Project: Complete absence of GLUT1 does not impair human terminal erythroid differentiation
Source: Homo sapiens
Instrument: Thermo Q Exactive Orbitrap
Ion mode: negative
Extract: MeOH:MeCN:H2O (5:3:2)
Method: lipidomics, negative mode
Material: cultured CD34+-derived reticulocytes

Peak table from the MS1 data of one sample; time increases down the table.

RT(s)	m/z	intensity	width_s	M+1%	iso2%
181	757.9157	5.6e4	2	66	-
181	767.4868	5.1e4	4	49	-
181	888.5981	4.5e4	8	-	-
181	842.5554	3.4e4	8	-	-
181	826.5612	2.2e4	5	-	-
181	417.3389	2.0e4	2	-	-
182	774.4939	1.2e5	2	44	-
182	732.5147	1.2e5	2	44	-
182	929.5805	1.0e5	3	68	-
182	461.3639	9.2e4	3	-	-
182	636.4600	6.3e4	2	-	-
182	763.5608	4.3e4	3	-	-
182	1089.5624	3.8e4	2	-	-
182	890.6137	3.6e4	5	-	-
182	678.4727	3.2e4	2	-	-
182	912.5586	3.2e4	5	-	-
182	633.4851	2.8e4	2	-	-
182	355.2856	2.1e4	6	-	-
182	854.4985	7.9e4	2	82	-
182	704.4876	7.7e4	3	-	-
182	201.1126	6.0e4	5	-	-
182	785.5557	4.2e4	9	-	-
182	927.5367	2.6e4	2	-	-
182	157.0608	2.1e4	4	-	-
182	288.1818	1.9e4	4	-	-
182	193.0975	1.8e4	4	-	-
182	485.3636	1.5e5	3	-	-
182	756.5182	1.0e5	11	47	-
182	815.5645	6.8e4	5	-	-
182	905.5204	5.7e4	3	-	-
182	391.3056	4.4e4	17	-	-
182	828.5763	3.9e4	10	-	-
182	323.2954	3.0e4	5	-	-
182	657.4959	2.7e4	3	-	-
182	143.9902	2.0e4	2	-	-
182	197.1176	1.9e4	3	-	-
183	634.4447	7.3e4	3	-	-
183	555.4061	6.9e4	3	-	-
183	711.4571	6.9e4	3	-	-
183	1050.6168	6.6e4	2	70	-
183	443.2474	5.4e4	3	-	-
183	679.2927	3.6e4	2	-	-
183	258.9005	2.3e4	8	-	-
183	231.1347	2.0e4	7	-	-
183	295.2278	1.9e4	4	-	-
183	327.2541	1.8e4	3	-	-
184	843.5189	1.5e5	5	60	-
184	615.4632	1.1e5	4	-	-
184	725.3516	7.5e4	2	56	-
184	743.4857	6.7e4	3	43	-
184	677.2959	6.1e4	2	-	-
184	881.5195	5.6e4	4	-	-
184	824.5088	3.9e4	2	-	-
184	780.4823	3.4e4	3	-	-
184	760.5479	2.7e4	3	-	-
184	219.8748	2.2e4	6	-	-
184	186.1127	2.1e4	11	-	-
184	928.6295	2.0e4	3	-	-
184	297.1529	1.8e4	4	-	-
184	844.5709	1.1e5	7	56	-
184	557.4217	1.0e5	3	-	-
184	701.2865	5.6e4	4	-	-
184	837.5584	3.8e4	11	-	-
184	627.4632	3.7e4	4	-	-
184	317.9766	2.1e4	9	-	-
184	818.5906	1.2e5	6	44	-
184	842.5915	7.4e4	8	47	-
184	856.5138	5.5e4	4	-	-
184	787.5718	4.3e4	9	60	-
184	883.5895	3.6e4	13	-	-
184	170.0813	2.0e4	6	-	-
185	620.4646	1.6e5	3	-	-
185	585.4526	1.5e5	4	33	-
185	635.4529	1.3e5	3	-	-
185	907.5357	1.2e5	3	71	-
185	814.5609	1.1e5	6	-	-
185	714.5080	1.0e5	5	31	-
185	597.4543	5.5e4	4	-	-
185	578.4192	4.4e4	3	-	-
185	165.8363	2.1e4	6	-	-
186	961.6052	1.2e5	2	60	-
186	863.5763	1.2e5	5	-	-
186	937.5833	1.2e5	2	61	-
186	820.1876	9.5e4	2	-	-
186	821.1887	8.2e4	2	-	-
186	762.5083	7.7e4	6	46	-
186	749.5445	5.9e4	2	-	-
186	786.5643	5.0e4	5	-	-
186	241.0562	4.8e4	6	-	-
186	830.5909	4.7e4	5	-	-
186	314.0783	2.3e4	4	-	-
186	917.4886	2.3e4	2	-	-
186	391.2861	2.2e4	8	-	-
187	754.5032	1.6e5	10	41	-
187	250.1446	1.4e5	4	-	-
187	844.6069	5.0e4	9	-	-
187	849.6040	3.1e4	6	-	-
187	228.1237	2.9e4	16	-	-
187	215.1284	2.5e4	11	-	-
187	299.0265	2.0e4	6	-	-
